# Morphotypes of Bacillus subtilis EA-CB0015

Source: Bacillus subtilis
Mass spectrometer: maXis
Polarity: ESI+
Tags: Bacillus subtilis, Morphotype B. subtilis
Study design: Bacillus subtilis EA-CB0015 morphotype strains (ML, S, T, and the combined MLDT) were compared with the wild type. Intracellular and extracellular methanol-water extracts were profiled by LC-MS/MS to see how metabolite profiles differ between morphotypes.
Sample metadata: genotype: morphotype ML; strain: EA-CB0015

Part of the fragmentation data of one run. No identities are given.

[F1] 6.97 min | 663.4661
# STRONG, > 30 %
663.4650
# MEDIUM, 5–30 %
523.4755, 524.4619
# WEAK, ≤ 5 %
152.1115, 229.0980, 245.0733, 285.2406, 311.2978, 339.2405, 369.1953, 411.8403, 443.2812, 460.2404, 462.0478, 465.0190, 487.0918, 515.9236, 583.2401, 603.2379, 622.0643

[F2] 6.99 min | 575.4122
# STRONG, > 30 %
575.4126
# MEDIUM, 5–30 %
219.1766, 300.2884
# WEAK, ≤ 5 %
146.1225, 193.0457, 198.9754, 240.8525, 259.1728, 269.1723, 281.9475, 291.9372, 293.2325, 300.2120, 301.2921, 311.1395, 327.1020, 328.0114, 339.0689, 411.2444, 475.2965, 507.2369

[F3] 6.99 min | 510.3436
# STRONG, > 30 %
311.2906, 507.2704, 508.2764
# MEDIUM, 5–30 %
256.2641, 283.2596, 312.2909
# WEAK, ≤ 5 %
133.0884, 133.9695, 184.8815, 185.1620, 199.1102, 244.0877, 257.2430, 283.2264, 335.1227, 359.1855, 381.9139, 444.8396, 453.2185, 454.1805, 467.1659, 507.2003

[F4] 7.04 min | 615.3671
# STRONG, > 30 %
133.1032
# MEDIUM, 5–30 %
105.0733, 132.1042, 134.1060, 147.0830, 149.0955, 153.0915, 221.0717, 507.2735
# WEAK, ≤ 5 %
113.0931, 115.0563, 127.0675, 133.0719, 135.0486, 141.0958, 150.0984, 153.1142, 154.0893, 155.1115, 165.0985, 171.1025, 174.8162, 185.1287, 187.1172, 188.9620, 189.1176, 191.1074, 203.0647, 217.1466, 219.1019, 239.1413, 243.0100, 243.0410, 245.0745, 325.0948, 469.0560

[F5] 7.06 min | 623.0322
# STRONG, > 30 %
477.9888, 540.0060, 558.0158, 623.0332
# MEDIUM, 5–30 %
289.9423, 331.9532, 351.9590, 373.9572, 393.9699, 413.9744, 415.9731, 455.9848, 457.9807, 475.9928, 541.0101
# WEAK, ≤ 5 %
125.9929, 245.9398, 269.9359, 287.9506, 291.9393, 311.9490, 329.9553, 333.9481, 349.9634, 371.9675, 395.9654, 478.9803, 559.0205

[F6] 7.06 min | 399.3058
# STRONG, > 30 %
399.3082
# MEDIUM, 5–30 %
131.9661, 133.9805, 311.2956, 318.1530
# WEAK, ≤ 5 %
118.9844, 165.0551, 205.0210, 217.1045, 219.1537, 291.9324, 293.0166, 293.9799, 298.1349, 377.0266

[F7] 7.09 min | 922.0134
# STRONG, > 30 %
922.0170
# MEDIUM, 5–30 %
437.2208, 507.2711, 508.2823
# WEAK, ≤ 5 %
149.0940, 227.0674, 230.1376, 301.1402, 434.3081, 437.1842, 438.1978, 438.3581, 439.1399, 559.0342, 713.9373, 790.0023

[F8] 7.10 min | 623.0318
# STRONG, > 30 %
477.9882, 540.0062, 558.0154, 623.0323
# MEDIUM, 5–30 %
289.9424, 329.9587, 331.9541, 351.9595, 353.9525, 393.9702, 395.9673, 413.9766, 415.9699, 455.9874, 457.9839, 475.9925, 541.0107
# WEAK, ≤ 5 %
125.9947, 204.9738, 245.9385, 269.9371, 287.9451, 290.9268, 291.9373, 311.9495, 333.9507, 349.9628, 352.9440, 373.9619, 411.9767, 478.9904, 494.0027, 559.0157

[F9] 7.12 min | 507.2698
# STRONG, > 30 %
507.2715
# MEDIUM, 5–30 %
155.0157, 355.3232, 359.1819, 360.1830
# WEAK, ≤ 5 %
123.1248, 137.0038, 137.1388, 149.0926, 151.0943, 151.1127, 163.0365, 167.0557, 180.1057, 182.1543, 202.0511, 228.0225, 241.0040, 301.0536, 339.2635, 438.1843, 441.8031, 491.2949

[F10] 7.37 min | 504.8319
# STRONG, > 30 %
195.1761, 199.1825, 201.1255, 227.1746, 229.1180, 296.2148, 324.2180, 328.1827, 342.2189
# MEDIUM, 5–30 %
102.0593, 130.0511, 132.1023, 170.1144, 183.1130, 185.1648, 200.1843, 212.2012, 213.1671, 215.1037, 228.1762, 230.1224, 245.1851, 267.2435, 295.2294, 314.2148, 324.1768, 343.2282, 395.2701, 409.3067, 412.2200, 427.3212, 428.3253, 441.2742, 442.2729, 455.2895, 502.3900

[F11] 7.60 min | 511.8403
# STRONG, > 30 %
199.1812, 201.1241, 227.1749, 229.1184, 328.1863, 338.2317, 356.2410, 441.2721
# MEDIUM, 5–30 %
102.0587, 130.0526, 132.1042, 135.1181, 183.1140, 185.1667, 202.1279, 209.1898, 213.1598, 215.1033, 226.2197, 228.1800, 245.1864, 267.2405, 283.2007, 295.2369, 296.1975, 310.2386, 326.2422, 328.2496, 339.2346, 342.2017, 343.2054, 360.2103, 395.2596, 451.3092, 455.2872, 469.3252

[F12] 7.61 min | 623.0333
# STRONG, > 30 %
477.9889, 540.0055, 623.0313
# MEDIUM, 5–30 %
287.9482, 289.9428, 331.9527, 351.9604, 373.9659, 393.9682, 413.9768, 415.9728, 455.9868, 457.9828, 475.9918, 541.0057, 558.0167
# WEAK, ≤ 5 %
245.9360, 269.9363, 291.9352, 395.9667, 478.9865

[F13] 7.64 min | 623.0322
# STRONG, > 30 %
477.9891, 540.0049, 558.0155, 623.0312
# MEDIUM, 5–30 %
125.9932, 287.9478, 289.9420, 290.9281, 291.9398, 311.9464, 331.9531, 351.9605, 353.9569, 393.9690, 395.9644, 413.9755, 415.9716, 455.9843, 457.9833, 475.9934, 541.0073
# WEAK, ≤ 5 %
245.9396, 247.9335, 269.9362, 274.9341, 309.9510, 329.9565, 333.9477, 352.9467, 373.9612, 391.9713, 411.9801, 416.9590, 478.9906, 559.0185

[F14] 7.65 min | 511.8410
# STRONG, > 30 %
199.1805, 201.1228, 209.1908, 213.1582, 227.1762, 229.1187, 245.1861, 328.1853, 338.2289, 342.2025, 356.2395
# MEDIUM, 5–30 %
102.0596, 130.0509, 135.1225, 183.1111, 185.1637, 200.1798, 215.0986, 226.2168, 228.1805, 243.1320, 246.1914, 297.1964, 310.2337, 326.2482, 328.2448, 329.1853, 339.2369, 357.2496, 360.2087, 395.2618, 396.2700, 441.2691, 442.2726, 451.3076, 469.3308

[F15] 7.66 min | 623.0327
# STRONG, > 30 %
477.9883, 540.0054, 558.0171, 623.0334
# MEDIUM, 5–30 %
287.9481, 289.9420, 329.9585, 331.9529, 351.9581, 353.9571, 393.9692, 413.9775, 415.9716, 455.9857, 457.9813, 475.9926, 541.0081
# WEAK, ≤ 5 %
125.9942, 245.9378, 269.9367, 290.9275, 291.9363, 311.9480, 349.9646, 352.9426, 373.9661, 391.9760, 395.9647, 414.9659, 478.9890, 559.0222

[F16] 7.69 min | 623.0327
# STRONG, > 30 %
477.9880, 540.0048, 558.0172, 623.0316
# MEDIUM, 5–30 %
269.9359, 289.9429, 329.9545, 331.9511, 351.9606, 393.9695, 413.9780, 415.9699, 455.9863, 457.9800, 475.9937, 541.0072, 559.0207
# WEAK, ≤ 5 %
204.9742, 287.9490, 290.9261, 292.9210, 309.9503, 352.9487, 353.9527, 373.9645, 395.9635, 478.9866

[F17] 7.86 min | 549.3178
# STRONG, > 30 %
549.3184
# MEDIUM, 5–30 %
96.0928, 209.0714, 223.1295, 241.0282, 277.1360, 283.1166, 289.8947, 356.1116, 382.2967, 401.2189, 488.3855
# WEAK, ≤ 5 %
182.0949, 207.0858, 211.0808, 271.1717, 277.1067, 279.1535, 286.9254, 289.1432, 339.6790, 370.1065, 381.3044, 399.2962, 413.1714, 463.2917, 520.3195

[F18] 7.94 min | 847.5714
# STRONG, > 30 %
381.2966, 489.2596
# MEDIUM, 5–30 %
382.3015, 490.2623, 491.2711, 507.2721
# WEAK, ≤ 5 %
383.3033, 489.1890, 490.2090

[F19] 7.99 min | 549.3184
# STRONG, > 30 %
549.3178
# MEDIUM, 5–30 %
109.1088, 381.2909, 401.1940, 401.2354
# WEAK, ≤ 5 %
111.1189, 135.1156, 137.1330, 181.0598, 193.0618, 245.0536, 257.2228, 257.2450, 307.2239, 320.1079, 367.0866, 384.1927, 439.1972, 501.2880

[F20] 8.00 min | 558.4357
# STRONG, > 30 %
256.2625
# MEDIUM, 5–30 %
257.2665, 558.4337
# WEAK, ≤ 5 %
102.0963

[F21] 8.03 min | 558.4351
# STRONG, > 30 %
256.2628
# MEDIUM, 5–30 %
257.2654, 558.4341
# WEAK, ≤ 5 %
102.0965

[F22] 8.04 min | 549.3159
# STRONG, > 30 %
549.3190
# MEDIUM, 5–30 %
95.0896, 121.0643, 132.1059, 135.1192, 151.0354, 156.0738, 181.0812, 301.9476, 316.1568, 320.2422, 381.2967, 382.3013, 401.2055, 402.2342
# WEAK, ≤ 5 %
106.0738, 123.0447, 172.0085, 181.1315, 315.1633, 400.1972, 442.1280, 488.3775

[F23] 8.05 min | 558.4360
# STRONG, > 30 %
256.2632
# MEDIUM, 5–30 %
257.2659, 558.4350
# WEAK, ≤ 5 %
102.0961

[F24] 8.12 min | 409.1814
# STRONG, > 30 %
116.0562, 172.1167, 204.0869
# MEDIUM, 5–30 %
117.0588, 128.1462, 148.0278, 173.1183, 205.0896, 206.0835
# WEAK, ≤ 5 %
118.0521, 123.1179, 128.1270, 130.0726, 132.0701, 136.9687, 162.0389, 204.0415

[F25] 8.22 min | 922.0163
# STRONG, > 30 %
922.0107
# MEDIUM, 5–30 %
549.3133, 550.3231, 753.4440, 789.9924
# WEAK, ≤ 5 %
95.0877, 127.0655, 179.1021, 209.0865, 223.0892, 298.1032, 309.1096, 319.1321, 337.1276, 387.9454, 393.1880, 452.2641, 469.8294, 487.4003, 520.8156, 568.3773, 572.9689, 620.3619

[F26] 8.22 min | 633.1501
# STRONG, > 30 %
633.1519
# MEDIUM, 5–30 %
167.0615, 223.0647, 224.0634, 225.0564, 226.0445, 270.9715, 285.0103, 286.0056, 299.0599, 300.0626, 301.0623, 305.0091, 355.0616, 356.0725, 357.0644, 358.0625, 359.0334, 360.0270, 361.0255, 373.0990
# WEAK, ≤ 5 %
132.0949, 169.0468, 179.9125, 197.0759, 209.0746, 227.0262, 237.1136, 267.1749, 279.1270, 287.0072, 288.0059, 302.0602, 359.1682, 431.0866, 445.1171

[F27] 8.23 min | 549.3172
# STRONG, > 30 %
549.3174
# MEDIUM, 5–30 %
401.2305
# WEAK, ≤ 5 %
139.0739, 153.0578, 166.0632, 167.0733, 225.0735, 253.1446, 265.1001, 280.1174, 285.1406, 286.1234, 287.1535, 315.1562, 316.1505, 329.9571, 353.2686, 363.3004, 402.2314, 403.2227, 531.3990, 547.3016, 547.4604

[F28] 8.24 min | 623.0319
# STRONG, > 30 %
477.9879, 540.0057, 558.0140, 623.0313
# MEDIUM, 5–30 %
287.9469, 289.9424, 331.9509, 351.9560, 393.9699, 413.9756, 415.9709, 455.9854, 457.9823, 475.9910, 541.0070
# WEAK, ≤ 5 %
247.9341, 248.9790, 290.9273, 309.9504, 333.9478, 353.9556, 395.9648, 478.9857, 559.0190

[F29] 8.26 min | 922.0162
# STRONG, > 30 %
922.0117
# MEDIUM, 5–30 %
198.9729, 233.1092, 260.1713, 293.2033, 753.4770
# WEAK, ≤ 5 %
198.8561, 209.0855, 231.1023, 234.0411, 241.8890, 247.1755, 257.0610, 271.1195, 313.2812, 475.3571, 493.1754, 524.4550, 549.3090, 589.0045, 678.0030, 723.4965, 884.8335

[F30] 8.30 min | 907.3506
# STRONG, > 30 %
907.3538
# WEAK, ≤ 5 %
119.0880, 120.0910, 231.1008, 337.0283, 495.1258, 515.1931, 516.2090, 549.3149, 649.2131, 690.2497, 691.2787, 767.4987, 768.2886, 886.3696, 887.3899, 888.3881, 902.1041

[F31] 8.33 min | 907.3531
# STRONG, > 30 %
907.3550
# WEAK, ≤ 5 %
119.0886, 211.0907, 219.0947, 261.1059, 275.0911, 297.2136, 311.1268, 312.9373, 313.0894, 341.3097, 342.7681, 345.2751, 375.1451, 377.0517, 393.2272, 537.4896, 545.3931, 549.3533, 571.4084, 635.3787, 659.8969, 690.2401, 730.2816, 768.3001, 809.3379, 886.3719, 887.3727, 888.3806

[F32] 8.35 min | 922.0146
# STRONG, > 30 %
922.0140
# MEDIUM, 5–30 %
753.4608
# WEAK, ≤ 5 %
107.9723, 193.0803, 198.9731, 261.1722, 292.1548, 446.1213, 478.9656, 581.1613, 722.4637, 754.4758

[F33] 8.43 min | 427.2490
# STRONG, > 30 %
179.0015, 194.9950, 197.0110, 213.0077, 214.9877, 216.9974, 229.0016, 232.9981, 247.0114, 248.0099, 248.9941, 265.0743, 427.2508
# MEDIUM, 5–30 %
164.9882, 180.0018, 180.9848, 182.9778, 182.9977, 198.0121, 198.9908, 199.0109, 199.9936, 210.9899, 214.0043, 218.0026, 230.0019, 231.0149, 233.9983, 234.9926, 247.0680, 265.0400, 266.0702, 267.0838, 281.0696, 299.0848, 315.0681

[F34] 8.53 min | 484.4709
# STRONG, > 30 %
255.2314, 256.2603, 484.4702
# MEDIUM, 5–30 %
95.0948, 102.0988, 123.0784, 133.1033, 219.0551, 228.2363, 255.1965, 257.2666, 274.2700, 296.1486, 327.8264, 367.3576, 463.4028
# WEAK, ≤ 5 %
132.1037, 140.9945, 275.2754, 471.3630

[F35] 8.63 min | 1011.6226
# STRONG, > 30 %
1011.6173
# MEDIUM, 5–30 %
190.8996, 219.1737, 345.1438, 377.1955, 378.2030, 489.2010, 537.4811, 679.4255
# WEAK, ≤ 5 %
207.0473, 245.1659, 247.8665, 256.1628, 289.1030, 291.2347, 307.1519, 318.2332, 346.2257, 385.0603, 403.1140, 487.1935, 488.2086, 528.2826, 619.2802, 619.5212, 653.2014, 654.2489, 711.4147, 712.4540, 733.3956, 753.4705, 766.4485, 873.5532, 970.0307

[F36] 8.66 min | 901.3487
# STRONG, > 30 %
99.0308, 119.0888, 391.1107, 393.1585, 783.2692, 901.3458
# MEDIUM, 5–30 %
101.0262, 120.0897, 195.0018, 197.0356, 275.0836, 315.1136, 316.1167, 333.1236, 375.1447, 392.1150, 393.0352, 394.1604, 395.1675, 413.1324, 431.1448, 449.0867, 471.0780, 491.1773, 492.1852, 509.1904, 510.1952, 511.1118, 567.1718, 665.1885, 705.2249, 706.2239, 784.2829, 785.2664, 823.2950, 824.3010

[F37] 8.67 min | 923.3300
# STRONG, > 30 %
531.1708, 923.3304
# MEDIUM, 5–30 %
532.1766, 533.1741
# WEAK, ≤ 5 %
393.1606, 415.1401, 534.1682, 637.3547, 638.3536, 753.4680, 902.3460, 903.3514

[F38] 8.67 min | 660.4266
# STRONG, > 30 %
133.1046, 147.0841
# MEDIUM, 5–30 %
105.0723, 133.0695, 134.1070, 149.0982, 150.1010, 153.0951, 155.1076, 171.1018, 187.1161, 301.1798, 319.1911
# WEAK, ≤ 5 %
95.0953, 101.0480, 103.0582, 125.1015, 128.0609, 151.1042, 153.0573, 157.0860, 163.9057, 179.0927, 187.1459, 189.1247, 191.1118, 213.1526, 255.1287, 255.1737, 320.1954, 321.1986, 323.1023, 333.1677, 354.3065, 615.3498, 616.3766

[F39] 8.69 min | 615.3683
# STRONG, > 30 %
133.1042, 134.1072, 147.0838
# MEDIUM, 5–30 %
106.0772, 137.0969, 149.0970, 153.0908, 171.1019
# WEAK, ≤ 5 %
99.0836, 104.0645, 105.0719, 115.0766, 129.0748, 141.0983, 145.1279, 147.1114, 148.0873, 171.0619, 175.0594, 177.1584, 181.0998, 187.1191, 201.1669, 213.1594, 221.1136, 226.1364, 290.1717, 302.8145, 305.1386, 321.2036, 474.2481

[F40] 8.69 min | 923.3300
# STRONG, > 30 %
531.1726, 923.3324
# MEDIUM, 5–30 %
99.0308, 164.1149, 190.9009, 198.9733, 206.1293, 220.1753, 267.1251, 283.1470, 311.1516, 354.2691, 399.2286, 415.1735, 416.1776, 417.1312, 472.2430, 473.2496, 512.1549, 523.4764, 527.3044, 528.2999, 529.2786, 529.3183, 532.1438, 532.1791, 582.2377, 584.3861, 621.2906, 677.9948, 695.3657, 733.4360, 753.4641, 753.5447, 902.6078, 903.3751
